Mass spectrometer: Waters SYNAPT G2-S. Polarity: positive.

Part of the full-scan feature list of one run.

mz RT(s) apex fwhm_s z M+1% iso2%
355.062 1135 6.7e2 1 - - -
910.244 1136 4.1e2 10 - - -
609.039 1136 3.8e2 8 - - -
336.093 1136 8.3e2 27 - - -
876.256 1136 7.6e2 4 - - -
71.048 1136 5.1e2 7 - - -
1059.268 1136 3.8e2 6 1 46 -
1169.317 1136 9.0e2 6 - - -
910.233 1136 6.8e2 12 - - -
362.362 1136 3.9e2 7 - - -
802.229 1136 4.1e2 12 - - -
391.046 1141 7.0e2 7 - - -
713.049 1141 6.3e2 8 - - -
762.195 1141 6.5e2 5 - - -
1192.082 1141 4.6e2 1 - - -
660.047 1141 5.6e2 6 - - -
658.054 1141 5.0e2 6 - - -
503.097 1141 3.8e2 13 - - -
713.054 1142 6.8e2 1 - - -
614.171 1142 6.6e2 2 - - -
1196.067 1142 4.6e2 1 - - -
554.045 1142 4.4e2 10 - - -
1025.269 1142 5.4e2 1 - - -
393.046 1142 4.6e2 2 - - -
1169.324 1142 7.7e2 2 - - -
395.039 1143 5.1e2 6 - - -
442.050 1143 6.8e2 27 - - -
1192.063 1143 4.6e2 11 - - -
910.241 1144 4.7e2 6 - - -
1098.307 1144 7.9e2 4 - - -
552.049 1144 4.8e2 15 - - -
1198.061 1144 3.7e2 2 - - -
1097.311 1145 5.6e2 4 - - -
1025.281 1146 6.9e2 8 - - -
104.998 1146 5.1e2 2 - - -
614.164 1146 4.0e2 5 - - -
263.100 1146 4.6e2 8 - - -
609.047 1146 4.3e2 4 - - -
609.041 1148 4.0e2 5 - - -
450.038 1148 4.2e2 23 - - -
1099.293 1148 6.3e2 12 - - -
258.273 1148 4.0e2 12 - - -
1172.329 1148 3.9e2 2 - - -
800.230 1149 8.8e2 25 - - -
713.049 1149 7.0e2 3 1 42 -
1198.051 1149 4.5e2 1 - - -
1132.288 1149 5.9e2 10 - - -
877.247 1149 5.7e2 10 - - -
393.042 1149 5.4e2 16 - - -
660.056 1149 3.9e2 3 - - -
1058.269 1149 6.8e2 12 - - -
605.050 1149 9.0e2 4 - - -
607.046 1149 7.1e2 5 - - -
1169.306 1149 7.0e2 5 - - -
836.226 1149 6.9e2 5 - - -
1173.309 1149 5.9e2 9 - - -
713.065 1149 3.8e2 8 - - -
1173.323 1153 4.8e2 5 - - -
1131.283 1154 8.9e2 2 - - -
614.167 1154 7.9e2 7 - - -
1025.288 1154 4.1e2 5 1 74 -
1099.295 1155 5.0e2 18 1 41 -
603.053 1155 3.8e2 9 1 40 -
800.219 1156 4.0e2 6 - - -
819.082 1156 3.8e2 7 - - -
751.215 1156 4.4e2 6 1 47 -
609.046 1156 4.1e2 9 - - -
1133.298 1158 4.4e2 4 - - -
763.198 1158 4.1e2 13 1 59 -
836.219 1158 7.4e2 9 - - -
340.039 1159 5.8e2 6 - - -
1173.308 1159 5.4e2 3 - - -
281.046 1159 4.7e2 6 - - -
762.208 1161 5.3e2 3 - - -
715.046 1161 5.8e2 12 - - -
802.237 1161 3.7e2 4 - - -
801.220 1162 5.2e2 3 - - -
550.050 1162 4.2e2 2 - - -
336.098 1162 4.1e2 3 - - -
230.243 1162 4.0e2 2 - - -
605.051 1162 7.2e2 6 - - -
607.047 1162 6.2e2 21 - - -
442.046 1162 4.9e2 3 - - -
1100.300 1162 3.8e2 9 - - -
762.201 1163 8.7e2 7 - - -
1196.056 1163 5.0e2 3 - - -
835.232 1163 5.3e2 5 - - -
1194.076 1163 4.0e2 3 - - -
660.048 1164 4.1e2 17 - - -
104.998 1164 3.9e2 2 - - -
614.170 1164 6.2e2 3 - - -
395.040 1165 4.1e2 6 - - -
337.088 1165 4.3e2 7 - - -
281.047 1165 4.3e2 5 - - -
609.044 1169 4.6e2 5 - - -
688.180 1169 8.9e2 7 - - -
751.219 1169 4.0e2 5 - - -
603.057 1169 3.9e2 5 - - -
711.055 1170 5.2e2 8 - - -
342.037 1170 3.9e2 2 - - -
712.050 1170 3.8e2 7 - - -
689.186 1170 3.8e2 6 - - -
984.261 1170 4.7e2 4 - - -
1173.312 1170 5.6e2 8 - - -
119.014 1170 5.0e2 3 - - -
415.028 1170 4.3e2 7 - - -
516.531 1170 4.0e2 9 - - -
952.262 1171 3.9e2 18 - - -
910.245 1172 5.0e2 6 - - -
391.044 1172 5.9e2 3 - - -
910.235 1173 5.9e2 22 1 55 -
950.278 1173 4.6e2 4 - - -
551.619 1173 3.7e2 3 - - -
450.039 1174 4.9e2 8 - - -
258.275 1174 4.3e2 5 - - -
715.052 1174 4.0e2 3 - - -
984.261 1174 5.9e2 3 - - -
762.210 1174 5.2e2 3 - - -
1128.277 1175 6.5e2 12 - - -
355.062 1175 5.6e2 11 - - -
836.212 1175 4.6e2 4 - - -
877.246 1175 6.0e2 19 - - -
362.362 1175 4.3e2 3 - - -
1132.281 1175 4.6e2 3 - - -
1058.266 1176 6.8e2 12 - - -
1192.075 1176 4.0e2 1 - - -
1131.298 1176 7.8e2 4 - - -
236.059 1176 5.6e2 10 - - -
713.051 1176 9.0e2 13 - - -
242.279 1176 6.2e2 4 - - -
607.049 1177 6.2e2 4 - - -
503.046 1177 5.3e2 3 - - -
689.193 1177 4.0e2 2 - - -
503.034 1177 3.7e2 7 - - -
1057.274 1177 8.9e2 14 - - -
442.168 1177 4.4e2 12 - - -
1130.302 1178 7.4e2 7 - - -
237.020 1178 7.3e2 4 - - -
711.055 1179 4.0e2 8 - - -
391.044 1183 9.1e2 5 - - -
800.231 1183 8.6e2 7 - - -
950.254 1183 8.7e2 5 - - -
1099.300 1183 5.6e2 17 - - -
450.038 1183 5.3e2 8 - - -
393.044 1184 5.9e2 11 - - -
1173.319 1184 3.9e2 14 - - -
539.150 1185 5.9e2 7 - - -
1172.324 1185 5.0e2 2 - - -
133.029 1186 3.7e2 9 - - -
836.216 1186 8.5e2 13 - - -
92.999 1186 4.0e2 5 - - -
984.249 1186 7.2e2 6 1 46 -
713.057 1186 4.2e2 6 - - -
835.230 1188 6.1e2 4 1 59 -
1196.064 1188 5.6e2 7 - - -
658.052 1188 5.7e2 9 - - -
1057.256 1188 4.7e2 4 - - -
1129.306 1190 4.8e2 4 - - -
182.187 1190 4.1e2 11 - - -
240.228 1190 3.7e2 8 - - -
984.262 1190 5.5e2 4 1 45 -
715.049 1190 4.9e2 6 - - -
763.206 1190 4.4e2 3 - - -
550.050 1190 3.8e2 18 - - -
801.240 1190 6.6e2 4 - - -
1025.286 1190 5.7e2 12 - - -
230.243 1190 3.8e2 5 - - -
877.238 1191 4.9e2 5 - - -
605.052 1191 6.7e2 8 - - -
952.262 1191 4.5e2 15 - - -
554.046 1191 6.2e2 5 - - -
552.047 1191 6.0e2 6 - - -
442.050 1191 5.9e2 3 - - -
1196.047 1191 4.1e2 10 - - -
487.497 1192 7.6e2 22 - - -
1130.303 1192 7.2e2 5 - - -
1173.310 1192 5.8e2 10 1 59 -
285.329 1192 3.9e2 30 - - -
161.041 1193 5.9e2 20 - - -
236.058 1193 5.8e2 14 - - -
1058.272 1193 7.4e2 10 - - -
340.040 1195 5.9e2 8 - - -
1194.064 1195 5.5e2 5 - - -
715.044 1195 5.4e2 4 - - -
1192.056 1195 4.5e2 8 - - -
910.236 1197 7.8e2 19 - - -
415.028 1197 4.8e2 2 - - -
877.255 1197 3.6e2 5 - - -
1172.313 1197 8.8e2 15 - - -
951.263 1197 7.5e2 33 - - -
236.055 1197 4.5e2 2 - - -
1169.329 1197 4.1e2 2 - - -
495.050 1198 5.5e2 5 - - -
554.042 1198 3.9e2 15 - - -
713.053 1198 7.1e2 6 - - -
539.154 1198 4.4e2 4 - - -
1173.321 1198 4.3e2 8 - - -
1059.272 1199 3.9e2 17 - - -
711.060 1200 4.3e2 5 - - -
762.193 1201 5.0e2 4 - - -
